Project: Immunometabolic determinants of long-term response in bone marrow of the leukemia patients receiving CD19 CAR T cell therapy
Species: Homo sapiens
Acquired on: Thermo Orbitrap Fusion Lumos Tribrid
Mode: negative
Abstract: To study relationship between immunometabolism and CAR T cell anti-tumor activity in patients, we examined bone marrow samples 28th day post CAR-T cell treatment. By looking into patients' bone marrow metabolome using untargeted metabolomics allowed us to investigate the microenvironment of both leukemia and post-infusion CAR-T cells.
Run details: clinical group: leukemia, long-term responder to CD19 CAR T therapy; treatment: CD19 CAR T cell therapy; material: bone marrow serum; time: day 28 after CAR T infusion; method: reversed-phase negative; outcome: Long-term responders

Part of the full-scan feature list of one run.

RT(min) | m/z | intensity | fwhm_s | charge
9.43 | 581.0250 | 2.9e5 | 16 | -
9.43 | 325.1845 | 2.8e5 | 6 | -
9.43 | 431.0519 | 2.5e5 | 5 | -
9.44 | 437.0050 | 8.3e5 | 47 | -
9.44 | 451.0208 | 7.9e5 | 50 | -
9.44 | 439.0204 | 7.6e5 | 38 | -
9.44 | 457.0114 | 7.3e5 | 51 | -
9.44 | 541.0506 | 3.6e5 | 56 | -
9.44 | 497.0427 | 3.6e5 | 34 | -
9.44 | 487.0402 | 3.4e5 | 51 | -
9.44 | 547.0413 | 3.3e5 | 47 | -
9.44 | 130.9925 | 3.1e5 | 8 | -
9.44 | 411.0458 | 3.0e5 | 3 | -
9.44 | 571.0021 | 2.5e5 | 6 | -
9.44 | 474.9828 | 2.5e5 | 6 | -
9.45 | 497.0052 | 7.3e5 | 43 | -
9.45 | 483.0274 | 6.0e5 | 56 | -
9.45 | 412.9864 | 4.8e5 | 40 | -
9.45 | 410.9898 | 4.6e5 | 43 | -
9.45 | 465.0549 | 4.3e5 | 74 | -
9.45 | 526.9956 | 3.6e5 | 25 | -
9.45 | 438.9832 | 3.1e5 | 9 | -
9.45 | 414.9831 | 2.8e5 | 21 | -
9.45 | 243.0056 | 2.3e5 | 4 | -
9.46 | 525.0368 | 5.1e5 | 37 | -
9.46 | 231.9317 | 4.7e5 | 179 | -
9.46 | 545.0431 | 4.0e5 | 56 | -
9.47 | 571.0407 | 4.6e5 | 50 | -
9.47 | 460.9867 | 3.3e5 | 17 | -
9.47 | 553.0501 | 3.1e5 | 21 | -
9.47 | 557.0051 | 3.1e5 | 30 | -
9.47 | 462.9831 | 2.8e5 | 3 | -
9.48 | 471.0268 | 6.3e5 | 38 | -
9.48 | 306.9823 | 3.0e5 | 10 | -
9.48 | 575.0349 | 2.8e5 | 21 | -
9.50 | 277.0094 | 2.5e5 | 6 | -
9.51 | 309.2073 | 1.0e6 | 4 | -
9.51 | 577.0113 | 3.1e5 | 22 | -
9.52 | 538.9959 | 3.5e5 | 12 | -
9.52 | 557.0434 | 3.0e5 | 5 | -
9.52 | 607.0223 | 2.9e5 | 6 | -
9.53 | 523.0401 | 4.2e5 | 52 | -
9.53 | 492.9927 | 3.4e5 | 47 | -
9.53 | 494.9893 | 3.2e5 | 25 | -
9.54 | 464.9988 | 7.7e5 | 43 | -
9.54 | 493.0304 | 6.1e5 | 48 | -
9.54 | 248.9960 | 5.7e5 | 85 | -
9.54 | 463.3070 | 3.9e5 | 5 | -
9.54 | 497.0610 | 3.4e5 | 29 | -
9.54 | 617.0257 | 2.7e5 | 4 | -
9.54 | 146.9386 | 2.6e5 | 4 | -
9.55 | 503.0336 | 5.1e5 | 42 | -
9.55 | 481.0496 | 3.9e5 | 48 | -
9.55 | 436.9865 | 3.6e5 | 52 | -
9.55 | 471.0463 | 3.2e5 | 46 | -
9.56 | 349.0290 | 2.5e5 | 8 | -
9.57 | 297.2073 | 4.9e5 | 5 | -
9.57 | 514.9956 | 4.1e5 | 45 | -
9.57 | 535.0401 | 3.5e5 | 25 | -
9.57 | 190.9283 | 3.2e5 | 33 | -
9.58 | 515.0335 | 5.7e5 | 40 | -
9.58 | 482.9891 | 4.6e5 | 28 | -
9.58 | 371.1897 | 4.6e5 | 9 | -
9.58 | 450.9831 | 3.9e5 | 34 | -
9.58 | 567.0080 | 3.9e5 | 30 | -
9.58 | 236.9793 | 3.0e5 | 9 | -
9.58 | 445.0486 | 2.6e5 | 7 | -
9.59 | 491.0337 | 5.8e5 | 52 | -
9.59 | 339.2000 | 5.4e5 | 40 | -
9.59 | 506.9892 | 3.7e5 | 25 | -
9.60 | 242.9866 | 6.6e5 | 58 | -
9.60 | 487.0019 | 6.0e5 | 50 | -
9.60 | 470.9890 | 4.8e5 | 40 | -
9.60 | 525.0559 | 3.6e5 | 54 | -
9.60 | 547.0018 | 3.6e5 | 37 | -
9.60 | 609.0384 | 3.4e5 | 53 | -
9.60 | 366.9828 | 2.7e5 | 9 | -
9.60 | 513.0557 | 2.5e5 | 9 | -
9.61 | 291.1603 | 9.5e5 | 2 | -
9.61 | 458.9894 | 4.2e5 | 47 | -
9.61 | 555.0467 | 3.1e5 | 25 | -
9.61 | 426.9830 | 3.0e5 | 15 | -
9.62 | 538.9958 | 3.1e5 | 4 | -
9.62 | 573.0373 | 3.0e5 | 36 | -
9.62 | 130.9925 | 2.5e5 | 7 | -
9.62 | 392.9797 | 2.5e5 | 7 | -
9.63 | 315.2543 | 1.0e6 | 2 | -
9.63 | 581.0442 | 3.8e5 | 48 | -
9.64 | 487.3278 | 1.2e6 | 3 | -
9.64 | 526.3516 | 1.0e6 | 16 | 1
9.64 | 454.9957 | 6.5e5 | 43 | -
9.64 | 792.5325 | 5.6e5 | 66 | -
9.64 | 553.0309 | 4.8e5 | 36 | -
9.64 | 535.0019 | 4.1e5 | 55 | -
9.64 | 565.0316 | 3.8e5 | 59 | -
9.64 | 466.3303 | 3.7e5 | 13 | -
9.64 | 524.9989 | 3.7e5 | 60 | -
9.64 | 507.0459 | 3.5e5 | 31 | -
9.64 | 459.0470 | 3.2e5 | 65 | -
9.64 | 571.0209 | 3.2e5 | 39 | -
9.64 | 257.0033 | 3.0e5 | 36 | -
9.64 | 325.1845 | 2.5e5 | 19 | -
9.64 | 896.5616 | 2.3e5 | 6 | -
9.65 | 489.0177 | 7.3e5 | 46 | -
9.65 | 512.2994 | 4.5e5 | 3 | -
9.65 | 422.9900 | 4.4e5 | 61 | -
9.65 | 589.0315 | 3.7e5 | 40 | -
9.65 | 460.9862 | 3.3e5 | 9 | -
9.65 | 591.0278 | 3.0e5 | 10 | -
9.65 | 595.0220 | 2.9e5 | 15 | -
9.65 | 557.0624 | 2.3e5 | 7 | -
9.66 | 575.0533 | 4.0e5 | 37 | -
9.66 | 563.0534 | 3.2e5 | 32 | -
9.66 | 402.9831 | 2.9e5 | 6 | -
9.66 | 367.2488 | 2.6e5 | 3 | -
9.67 | 438.9831 | 2.7e5 | 6 | -
9.68 | 380.2570 | 4.9e5 | 4 | -
9.69 | 593.0246 | 3.0e5 | 4 | -
9.69 | 173.9262 | 2.8e5 | 6 | -
9.69 | 599.0145 | 2.6e5 | 5 | -
9.70 | 450.2608 | 7.4e5 | 5 | -
9.70 | 575.0342 | 2.2e5 | 6 | -
9.71 | 526.2937 | 4.0e5 | 2 | -
9.71 | 480.9709 | 3.1e5 | 10 | -
9.73 | 372.1429 | 3.7e5 | 45 | -
9.73 | 347.1628 | 2.9e5 | 3 | -
9.74 | 299.2229 | 6.0e5 | 5 | -
9.74 | 875.4933 | 2.8e5 | 6 | -
9.76 | 870.5478 | 7.1e5 | 75 | -
9.76 | 307.0188 | 2.8e5 | 7 | -
9.76 | 246.9815 | 2.6e5 | 8 | -
9.76 | 271.2278 | 2.5e5 | 5 | -
9.77 | 562.3153 | 1.2e6 | 6 | 1
9.77 | 504.9925 | 2.8e5 | 15 | -
9.77 | 316.9861 | 2.5e5 | 13 | -
9.78 | 241.1810 | 1.1e6 | 2 | -
9.78 | 551.3050 | 3.9e5 | 5 | -
9.78 | 573.0184 | 3.8e5 | 66 | -
9.78 | 599.0349 | 3.6e5 | 69 | -
9.78 | 502.2939 | 3.2e5 | 5 | -
9.78 | 553.0500 | 3.1e5 | 7 | -
9.78 | 587.0350 | 2.7e5 | 7 | -
9.78 | 459.0464 | 2.7e5 | 8 | -
9.78 | 898.4915 | 2.5e5 | 6 | -
9.78 | 895.5510 | 2.4e5 | 10 | -
9.79 | 283.0797 | 7.9e5 | 4 | -
9.79 | 427.0401 | 2.4e5 | 4 | -
9.80 | 591.0278 | 3.2e5 | 22 | -
9.81 | 800.5454 | 1.0e6 | 68 | -
9.81 | 205.0092 | 2.2e5 | 6 | -
9.82 | 579.0648 | 2.8e5 | 15 | -
9.82 | 323.2230 | 2.5e5 | 3 | -
9.82 | 769.5581 | 2.3e5 | 4 | -
9.82 | 192.9894 | 2.7e5 | 8 | -
9.82 | 813.5848 | 2.7e5 | 16 | -
9.82 | 529.0673 | 2.5e5 | 12 | -
9.83 | 762.5084 | 3.8e5 | 41 | -
9.83 | 474.9636 | 3.8e5 | 4 | -
9.83 | 597.0560 | 3.0e5 | 8 | -
9.83 | 479.3381 | 2.9e5 | 10 | -
9.83 | 526.9959 | 2.8e5 | 14 | -
9.84 | 575.0341 | 3.0e5 | 15 | -
9.85 | 383.2803 | 4.8e5 | 7 | -
9.86 | 556.3257 | 6.6e5 | 4 | -
9.86 | 801.5487 | 5.0e5 | 60 | -
9.86 | 261.9140 | 4.6e5 | 99 | -
9.87 | 773.5820 | 6.2e5 | 76 | 1
9.87 | 473.0428 | 2.8e5 | 4 | -
9.87 | 872.5608 | 2.8e5 | 25 | -
9.88 | 544.2662 | 8.9e5 | 3 | -
9.88 | 536.9990 | 2.4e5 | 5 | -
9.88 | 414.9833 | 2.2e5 | 5 | -
9.89 | 775.5961 | 3.4e5 | 50 | -
9.89 | 218.9884 | 2.7e5 | 11 | -
9.89 | 587.0347 | 2.3e5 | 5 | -
9.90 | 481.3537 | 1.0e6 | 6 | 1
9.90 | 687.5452 | 5.0e5 | 75 | -
9.90 | 793.5358 | 2.3e5 | 4 | -
9.91 | 178.2986 | 6.0e5 | 11 | -
9.91 | 492.3462 | 3.9e5 | 10 | -
9.91 | 327.2542 | 3.3e5 | 3 | -
9.91 | 337.2385 | 3.0e5 | 10 | -
9.91 | 265.0101 | 2.6e5 | 8 | -
9.91 | 116.9209 | 2.6e5 | 7 | -
9.91 | 774.5298 | 2.4e5 | 8 | -
9.91 | 103.9314 | 2.3e5 | 5 | -
9.92 | 878.5918 | 7.3e5 | 81 | -
9.92 | 874.4908 | 4.3e5 | 71 | -
9.92 | 778.5564 | 3.3e5 | 37 | -
9.92 | 839.6003 | 2.8e5 | 17 | -
9.92 | 192.9894 | 2.7e5 | 8 | -
9.92 | 423.0273 | 2.2e5 | 14 | -
9.93 | 552.3675 | 1.0e6 | 15 | 1
9.93 | 896.5613 | 2.9e5 | 32 | -
9.94 | 810.5660 | 3.4e5 | 59 | -
9.95 | 597.0559 | 2.8e5 | 3 | -
9.95 | 205.0092 | 2.2e5 | 12 | -
9.96 | 146.9234 | 1.0e6 | 93 | -
9.96 | 851.5641 | 1.0e6 | 61 | -
9.96 | 526.2942 | 9.2e5 | 2 | -
9.96 | 768.5541 | 5.8e5 | 73 | -
9.96 | 894.5480 | 4.1e5 | 80 | 1
9.96 | 625.0503 | 3.2e5 | 11 | -
9.98 | 774.5853 | 2.8e5 | 21 | -
9.99 | 325.2386 | 5.3e5 | 10 | -
9.99 | 643.0408 | 2.7e5 | 9 | -
10.00 | 419.3020 | 7.2e5 | 2 | -
10.00 | 579.0080 | 2.7e5 | 7 | -
10.01 | 619.0213 | 2.2e5 | 8 | -
10.02 | 421.0298 | 2.2e5 | 9 | -
10.03 | 129.9363 | 3.3e5 | 40 | -
10.03 | 252.0992 | 3.1e5 | 10 | -
10.03 | 786.5661 | 2.8e5 | 25 | -
10.03 | 345.8342 | 2.6e5 | 4 | -
10.03 | 441.0364 | 2.5e5 | 12 | -
10.03 | 475.0399 | 2.4e5 | 8 | -
10.03 | 173.9262 | 2.4e5 | 18 | -
10.03 | 793.5361 | 2.3e5 | 13 | -
10.04 | 806.5823 | 1.0e6 | 66 | -
10.04 | 766.5398 | 9.7e5 | 70 | 1
10.04 | 743.5434 | 9.2e5 | 60 | -
10.04 | 178.2962 | 6.6e5 | 4 | -
10.04 | 812.5813 | 5.7e5 | 69 | -
10.04 | 770.5699 | 4.4e5 | 71 | -
10.04 | 104.9290 | 3.2e5 | 69 | -
10.04 | 282.9811 | 2.9e5 | 19 | -
10.04 | 573.0374 | 2.6e5 | 10 | -
10.04 | 206.9884 | 2.2e5 | 6 | -
10.04 | 258.9815 | 1.8e5 | 4 | -
10.05 | 552.3100 | 1.1e6 | 4 | -
10.05 | 950.4912 | 4.0e5 | 62 | -
10.05 | 788.5448 | 3.2e5 | 35 | -
10.05 | 977.5027 | 2.6e5 | 12 | -
10.06 | 816.5762 | 4.4e5 | 77 | -
10.06 | 483.3693 | 3.4e5 | 3 | -
10.06 | 260.9162 | 2.7e5 | 4 | -
10.07 | 856.6041 | 1.2e6 | 92 | -
10.07 | 194.9243 | 4.6e5 | 91 | -
10.07 | 974.4919 | 3.0e5 | 21 | -
10.07 | 270.9812 | 3.0e5 | 17 | -
10.07 | 774.5299 | 2.4e5 | 4 | -
10.07 | 443.0338 | 2.3e5 | 7 | -
10.07 | 514.9958 | 2.1e5 | 4 | -
10.07 | 875.4942 | 2.1e5 | 3 | -
10.08 | 952.4942 | 4.4e5 | 67 | -
10.08 | 629.0249 | 3.0e5 | 14 | -
10.08 | 492.9927 | 2.6e5 | 5 | -
10.10 | 453.3229 | 2.2e5 | 5 | -
10.11 | 669.2775 | 1.1e6 | 4 | 1
10.11 | 838.5967 | 5.3e5 | 72 | -
10.11 | 880.6051 | 4.7e5 | 47 | -
10.11 | 816.5320 | 4.5e5 | 54 | -
10.11 | 575.0344 | 2.8e5 | 8 | -
10.12 | 515.0894 | 3.5e5 | 8 | -
10.12 | 505.3133 | 3.1e5 | 2 | -
10.13 | 285.1260 | 4.4e5 | 15 | -
10.13 | 516.0879 | 3.5e5 | 11 | -
10.13 | 132.8678 | 2.4e5 | 4 | -
10.14 | 339.2542 | 9.0e5 | 4 | -
10.14 | 435.1463 | 5.1e5 | 13 | -
10.14 | 567.0079 | 2.8e5 | 25 | -
10.14 | 647.0520 | 2.4e5 | 8 | -
10.15 | 148.9390 | 3.8e5 | 80 | -
10.15 | 656.3189 | 3.6e5 | 3 | -
10.15 | 331.0199 | 2.4e5 | 5 | -
10.15 | 661.0311 | 2.1e5 | 4 | -
10.16 | 102.9335 | 7.0e5 | 84 | -
10.16 | 976.4958 | 3.7e5 | 35 | -
10.16 | 431.3170 | 3.6e5 | 3 | -
10.16 | 204.9894 | 2.6e5 | 34 | -
10.16 | 243.0058 | 2.2e5 | 8 | -
10.17 | 343.8530 | 4.8e5 | 59 | -
10.17 | 417.0367 | 2.5e5 | 13 | -
10.18 | 346.8322 | 2.9e5 | 18 | -
10.18 | 603.4271 | 2.1e5 | 4 | -
10.18 | 631.0408 | 2.0e5 | 3 | -
10.19 | 744.5536 | 6.8e5 | 69 | -
10.19 | 293.1793 | 5.3e5 | 26 | -
10.19 | 351.2541 | 3.3e5 | 20 | -
10.20 | 192.9288 | 1.1e6 | 97 | -
10.20 | 391.8398 | 7.6e5 | 45 | -
10.20 | 879.5954 | 4.7e5 | 63 | -
10.20 | 839.6005 | 2.9e5 | 21 | -
10.20 | 953.5007 | 2.8e5 | 32 | -
10.20 | 514.9955 | 2.6e5 | 13 | -
10.20 | 627.0285 | 2.5e5 | 5 | -
10.20 | 121.0444 | 2.2e5 | 8 | -
10.20 | 639.0282 | 2.1e5 | 7 | -
10.21 | 342.8552 | 1.2e6 | 54 | -
10.21 | 392.8379 | 7.6e5 | 46 | -
10.21 | 461.3277 | 2.6e5 | 5 | -
10.21 | 205.0092 | 2.5e5 | 4 | -
10.22 | 340.8595 | 7.3e5 | 59 | -
10.22 | 951.4909 | 6.4e5 | 53 | -
10.22 | 148.9188 | 4.9e5 | 93 | -
10.22 | 393.8357 | 4.1e5 | 55 | -
10.22 | 547.0019 | 2.8e5 | 15 | -
10.22 | 977.5037 | 2.7e5 | 5 | -
10.22 | 571.0209 | 2.5e5 | 4 | -
10.22 | 579.0645 | 2.3e5 | 5 | -
10.22 | 382.8087 | 2.3e5 | 8 | -
10.22 | 491.7843 | 2.0e5 | 4 | -
10.23 | 436.9867 | 2.2e5 | 4 | -
10.23 | 493.0494 | 2.1e5 | 11 | -
10.24 | 745.5551 | 3.8e5 | 74 | -
10.24 | 525.0560 | 2.7e5 | 4 | -
10.24 | 559.0023 | 2.3e5 | 6 | -
10.25 | 365.2697 | 7.1e5 | 2 | -
10.25 | 857.6092 | 5.6e5 | 70 | -
10.25 | 345.8343 | 3.4e5 | 17 | -
10.25 | 769.5582 | 3.0e5 | 33 | -
10.25 | 424.9869 | 2.2e5 | 15 | -
10.25 | 388.9860 | 2.0e5 | 6 | -
10.26 | 178.2961 | 7.3e5 | 23 | -
10.26 | 975.4913 | 4.1e5 | 54 | -
10.26 | 130.9925 | 2.3e5 | 8 | -
10.27 | 192.9894 | 2.7e5 | 19 | -
10.27 | 422.9901 | 2.5e5 | 9 | -
10.28 | 735.2429 | 3.0e5 | 4 | -
10.28 | 409.0300 | 2.4e5 | 14 | -
10.28 | 524.9988 | 2.4e5 | 13 | -
10.29 | 554.3021 | 1.1e6 | 5 | 1
10.29 | 713.2615 | 1.0e6 | 6 | 1
10.29 | 712.2622 | 9.6e5 | 6 | -
10.29 | 636.2619 | 7.9e5 | 6 | 1
10.29 | 327.2543 | 6.1e5 | 2 | -
10.29 | 667.2555 | 5.2e5 | 5 | -
10.29 | 279.2328 | 4.8e5 | 5 | -
10.29 | 597.0556 | 3.6e5 | 39 | -
10.29 | 312.1723 | 3.4e5 | 20 | -
10.29 | 509.0437 | 3.0e5 | 11 | -
10.29 | 1321.8917 | 2.4e5 | 2 | -
10.29 | 599.0145 | 2.2e5 | 6 | -
10.29 | 1083.6633 | 7.4e5 | 4 | 1
10.29 | 813.5850 | 2.9e5 | 24 | -
10.30 | 466.2939 | 5.3e5 | 5 | -
10.30 | 633.0370 | 3.1e5 | 19 | -
10.30 | 521.0435 | 2.5e5 | 12 | -
10.30 | 364.9857 | 2.3e5 | 15 | -
10.31 | 535.4006 | 8.0e5 | 3 | -
10.31 | 435.3120 | 4.4e5 | 10 | -
10.33 | 617.0252 | 3.3e5 | 16 | -
10.33 | 372.1427 | 2.3e5 | 2 | -
10.34 | 614.3471 | 4.9e5 | 4 | -
10.34 | 417.0363 | 2.5e5 | 6 | -
10.35 | 458.9896 | 2.5e5 | 9 | -
10.35 | 388.9861 | 2.2e5 | 4 | -
10.37 | 479.3381 | 4.1e5 | 30 | -
10.37 | 212.9978 | 2.5e5 | 6 | -
10.38 | 389.2697 | 4.3e5 | 11 | -
10.38 | 591.0278 | 2.8e5 | 16 | -
10.39 | 505.3539 | 3.4e5 | 13 | -
10.39 | 391.0200 | 3.1e5 | 31 | -
10.39 | 633.0366 | 3.0e5 | 8 | -
10.39 | 129.9363 | 2.7e5 | 5 | -
10.39 | 164.9968 | 2.4e5 | 12 | -
10.39 | 258.9814 | 2.3e5 | 18 | -
10.40 | 635.3810 | 5.0e5 | 2 | -
10.40 | 461.3277 | 4.3e5 | 16 | -
10.40 | 425.3278 | 3.4e5 | 15 | -
10.40 | 129.0557 | 2.7e5 | 10 | -
10.41 | 510.3470 | 3.4e5 | 14 | -
10.41 | 571.0408 | 2.7e5 | 21 | -
10.41 | 531.0467 | 2.5e5 | 8 | -
10.41 | 953.5021 | 2.2e5 | 8 | -
10.42 | 481.3538 | 1.1e6 | 4 | -
10.42 | 636.3503 | 7.8e5 | 17 | -
10.42 | 283.2641 | 3.2e5 | 10 | -
10.42 | 364.9855 | 2.8e5 | 4 | -
10.42 | 559.3371 | 2.5e5 | 5 | -
10.42 | 503.0342 | 2.0e5 | 4 | -
10.42 | 515.0337 | 2.0e5 | 5 | -
10.43 | 537.4164 | 1.0e6 | 4 | -
10.43 | 366.9831 | 2.6e5 | 24 | -
10.44 | 346.8323 | 2.7e5 | 12 | -
10.44 | 575.0346 | 2.3e5 | 4 | -
10.45 | 507.3693 | 4.4e5 | 23 | -
10.45 | 607.0218 | 2.9e5 | 40 | -
10.45 | 571.3707 | 2.8e5 | 10 | -
10.45 | 224.9977 | 2.4e5 | 6 | -
10.45 | 129.9363 | 2.2e5 | 4 | -
10.46 | 716.2935 | 5.7e5 | 16 | -
10.46 | 1091.7263 | 2.6e5 | 10 | -
10.47 | 365.2696 | 8.9e5 | 4 | -
10.47 | 558.3335 | 6.8e5 | 19 | -
10.48 | 717.2926 | 6.8e5 | 16 | 1
10.48 | 640.2933 | 5.3e5 | 16 | -
10.48 | 671.2863 | 3.9e5 | 9 | -
10.48 | 637.3532 | 3.0e5 | 8 | -
10.48 | 871.5509 | 2.8e5 | 15 | -
10.48 | 192.9894 | 2.8e5 | 24 | -
10.48 | 449.0433 | 2.6e5 | 11 | -
10.48 | 590.3470 | 2.5e5 | 4 | -
10.48 | 621.0381 | 2.3e5 | 7 | -
10.49 | 369.3009 | 4.6e5 | 4 | -
10.49 | 739.2744 | 2.1e5 | 7 | -
10.50 | 178.2985 | 5.8e5 | 17 | -
10.50 | 157.0507 | 2.5e5 | 7 | -
10.50 | 277.0100 | 2.3e5 | 4 | -
10.53 | 128.9968 | 2.6e5 | 15 | -
